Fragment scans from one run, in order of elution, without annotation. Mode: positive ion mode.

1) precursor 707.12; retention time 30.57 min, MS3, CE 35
m/z (Th)	relative abundance
675.107	1.00
698.157	0.29
576.955	0.26
692.979	0.24
657.614	0.17
567.918	0.11
693.593	0.11
577.602	0.08
607.371	0.08
649.215	0.07
689.494	0.07
666.152	0.07
545.155	0.05
509.408	0.05

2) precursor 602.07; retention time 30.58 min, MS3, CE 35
m/z (Th)	relative abundance
592.987	1.00
471.814	0.56
570.005	0.53
587.803	0.39
494.665	0.36
593.655	0.30
462.983	0.28
560.884	0.22
472.531	0.15
555.982	0.14
588.459	0.12
260.901	0.12
584.264	0.12
561.526	0.11

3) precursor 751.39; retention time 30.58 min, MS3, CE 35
m/z (Th)	relative abundance
652.317	1.00
733.362	0.22
723.406	0.17
715.471	0.10
734.432	0.09
581.324	0.09
707.440	0.05
563.286	0.03
634.246	0.03
635.032	0.02

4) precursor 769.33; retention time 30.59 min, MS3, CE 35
m/z (Th)	relative abundance
751.400	1.00
752.317	0.49
670.416	0.48
653.314	0.33
733.356	0.24
617.373	0.11
599.372	0.11
652.450	0.07
581.318	0.07
741.356	0.06
725.367	0.06
734.222	0.06
707.365	0.05
715.392	0.05

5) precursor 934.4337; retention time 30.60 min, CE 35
m/z (Th)	relative abundance
751.389	1.00
769.384	0.92
787.326	0.64
746.440	0.55
670.236	0.47
652.401	0.43
752.416	0.22
653.345	0.22
599.398	0.21
916.349	0.17
581.283	0.13
688.375	0.11
733.390	0.08
634.427	0.08

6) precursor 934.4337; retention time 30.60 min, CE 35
m/z (Th)	relative abundance
769.325	1.00
751.404	0.99
787.394	0.71
746.434	0.52
670.281	0.47
752.358	0.45
652.391	0.38
653.274	0.26
770.357	0.25
599.328	0.21
916.465	0.18
747.424	0.17
788.456	0.17
688.371	0.14

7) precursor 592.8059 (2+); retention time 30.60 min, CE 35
m/z (Th)	relative abundance
691.380	1.00
494.376	0.98
584.144	0.68
692.501	0.27
1038.585	0.21
495.320	0.19
937.530	0.18
575.389	0.17
809.473	0.11
1039.698	0.10
938.663	0.10
828.520	0.09
738.421	0.09
576.053	0.09

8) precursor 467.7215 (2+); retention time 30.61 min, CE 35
m/z (Th)	relative abundance
787.352	1.00
617.274	0.59
769.402	0.30
449.751	0.29
318.132	0.24
599.343	0.13
447.287	0.12
751.372	0.12
458.791	0.11
746.427	0.11
148.040	0.10
688.404	0.10
488.291	0.06
548.359	0.05

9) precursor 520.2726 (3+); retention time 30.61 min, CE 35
m/z (Th)	relative abundance
707.122	1.00
601.915	0.13
462.486	0.09
471.809	0.06
500.947	0.05
602.574	0.03
357.337	0.02

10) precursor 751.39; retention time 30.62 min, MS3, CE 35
m/z (Th)	relative abundance
652.391	1.00
733.405	0.25
723.470	0.20
581.302	0.12
715.400	0.11
734.497	0.09
707.375	0.06
599.346	0.04
689.477	0.04
522.070	0.03
634.277	0.03
563.316	0.03
624.415	0.03
706.235	0.02

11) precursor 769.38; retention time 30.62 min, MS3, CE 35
m/z (Th)	relative abundance
751.448	1.00
752.290	0.45
670.315	0.39
653.369	0.32
733.560	0.24
599.498	0.14
563.738	0.08
581.303	0.07
652.283	0.07
617.406	0.06
734.475	0.05
741.271	0.05
723.781	0.04
725.489	0.04

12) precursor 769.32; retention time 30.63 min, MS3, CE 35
m/z (Th)	relative abundance
751.410	1.00
670.246	0.51
752.412	0.48
653.287	0.31
733.297	0.25
599.290	0.10
741.159	0.08
734.329	0.06
582.309	0.05
581.204	0.05
635.294	0.05
617.489	0.04
715.555	0.04
652.381	0.04

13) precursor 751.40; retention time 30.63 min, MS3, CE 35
m/z (Th)	relative abundance
652.391	1.00
733.310	0.24
723.417	0.21
581.329	0.10
715.389	0.08
734.299	0.08
707.418	0.06
634.359	0.04
599.268	0.03
706.326	0.03
452.257	0.03
583.307	0.02
624.390	0.02
563.481	0.02

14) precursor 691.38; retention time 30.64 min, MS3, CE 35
m/z (Th)	relative abundance
673.355	1.00
527.400	0.66
444.287	0.47
545.323	0.40
674.449	0.14
316.141	0.13
656.180	0.13
429.217	0.12
447.311	0.08
457.344	0.07
358.418	0.07
594.283	0.05
528.459	0.05
510.281	0.05

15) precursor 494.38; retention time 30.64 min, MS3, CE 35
m/z (Th)	relative abundance
476.356	1.00
477.378	0.39
466.482	0.24
381.376	0.19
339.362	0.11
407.309	0.11
379.373	0.11
363.242	0.09
459.416	0.07
449.303	0.05
458.356	0.04
357.408	0.03

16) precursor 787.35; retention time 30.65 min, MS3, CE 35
m/z (Th)	relative abundance
751.396	1.00
769.316	0.79
670.165	0.09
752.437	0.03
653.181	0.03
599.547	0.03

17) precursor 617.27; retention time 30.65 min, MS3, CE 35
m/z (Th)	relative abundance
599.357	1.00
581.417	0.73
563.358	0.06
564.388	0.05
582.467	0.02

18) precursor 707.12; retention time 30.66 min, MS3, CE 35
m/z (Th)	relative abundance
675.123	1.00
577.205	0.30
698.158	0.27
692.906	0.26
567.909	0.12
657.523	0.12
693.559	0.11
607.401	0.09
544.932	0.08
689.369	0.07
660.948	0.07
665.984	0.06
509.397	0.06
557.940	0.05

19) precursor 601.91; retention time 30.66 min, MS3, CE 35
m/z (Th)	relative abundance
569.902	1.00
471.848	0.85
588.143	0.73
462.969	0.65
570.590	0.56
593.134	0.47
494.378	0.39
552.446	0.38
561.242	0.36
446.438	0.33
528.325	0.28
556.101	0.19
584.256	0.18
593.982	0.18

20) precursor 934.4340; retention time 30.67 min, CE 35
m/z (Th)	relative abundance
751.367	1.00
769.420	0.92
787.423	0.59
746.414	0.53
670.333	0.48
652.320	0.38
653.216	0.20
752.331	0.20
599.324	0.18
581.291	0.16
916.380	0.15
688.370	0.13
733.340	0.08
617.339	0.05

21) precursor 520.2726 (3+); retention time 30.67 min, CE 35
m/z (Th)	relative abundance
707.188	1.00
602.120	0.14
471.675	0.09
462.465	0.09
708.146	0.04
500.933	0.04
357.339	0.03
698.276	0.02

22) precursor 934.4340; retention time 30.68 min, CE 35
m/z (Th)	relative abundance
769.321	1.00
751.372	0.98
752.383	0.76
787.389	0.72
746.389	0.53
670.259	0.46
770.392	0.45
652.366	0.38
788.389	0.31
653.321	0.30
747.411	0.29
599.365	0.22
671.364	0.20
916.436	0.14

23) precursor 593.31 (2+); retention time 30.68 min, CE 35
m/z (Th)	relative abundance
494.378	1.00
691.399	0.95
584.185	0.88
692.386	0.29
575.553	0.23
937.582	0.22
495.423	0.21
520.018	0.17
1038.592	0.16
585.007	0.12
828.537	0.11
809.536	0.10
810.511	0.09
1039.684	0.08

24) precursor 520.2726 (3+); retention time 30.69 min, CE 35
m/z (Th)	relative abundance
707.214	1.00
708.077	0.16
602.121	0.14
471.844	0.09
462.523	0.08
501.079	0.05
357.368	0.02

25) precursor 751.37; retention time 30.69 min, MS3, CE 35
m/z (Th)	relative abundance
652.369	1.00
733.407	0.34
723.492	0.17
707.544	0.10
581.395	0.10
715.336	0.07
734.304	0.07
563.351	0.04
634.492	0.04
716.251	0.03
583.337	0.02
540.247	0.02

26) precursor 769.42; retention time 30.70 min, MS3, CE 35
m/z (Th)	relative abundance
751.375	1.00
752.397	0.55
670.257	0.52
653.243	0.39
733.489	0.18
599.473	0.15
734.230	0.08
598.567	0.07
741.385	0.06
724.239	0.05
635.301	0.04
725.484	0.04
707.349	0.04
617.461	0.04

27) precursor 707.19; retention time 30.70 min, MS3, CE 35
m/z (Th)	relative abundance
675.157	1.00
693.194	0.34
698.194	0.23
657.644	0.15
576.924	0.15
568.009	0.11
666.276	0.09
577.594	0.07
558.035	0.06
544.917	0.05
527.629	0.04
607.371	0.04
544.214	0.04
689.795	0.03

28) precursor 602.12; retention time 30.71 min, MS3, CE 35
m/z (Th)	relative abundance
570.154	1.00
593.204	0.89
471.917	0.40
462.882	0.38
587.877	0.36
446.072	0.19
519.684	0.16
543.529	0.16
553.086	0.16
556.258	0.14
472.574	0.14
364.368	0.12
561.433	0.12
571.009	0.12

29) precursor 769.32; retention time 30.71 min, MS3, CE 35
m/z (Th)	relative abundance
751.376	1.00
752.269	0.71
670.302	0.57
653.207	0.34
733.428	0.26
741.416	0.15
652.258	0.10
724.219	0.10
599.205	0.10
617.477	0.10
581.155	0.09
707.494	0.05
734.382	0.05
403.056	0.04

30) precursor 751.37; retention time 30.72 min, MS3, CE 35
m/z (Th)	relative abundance
652.395	1.00
733.352	0.26
723.399	0.19
715.428	0.07
581.363	0.07
734.364	0.07
634.364	0.05
707.554	0.05
563.340	0.04
716.033	0.03
599.510	0.02

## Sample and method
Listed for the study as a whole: food metagenome, blank sample
Mass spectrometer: LTQ-FT (Thermo Fisher Scientific)
This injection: organism: food metagenome; food: Yogurt
Title: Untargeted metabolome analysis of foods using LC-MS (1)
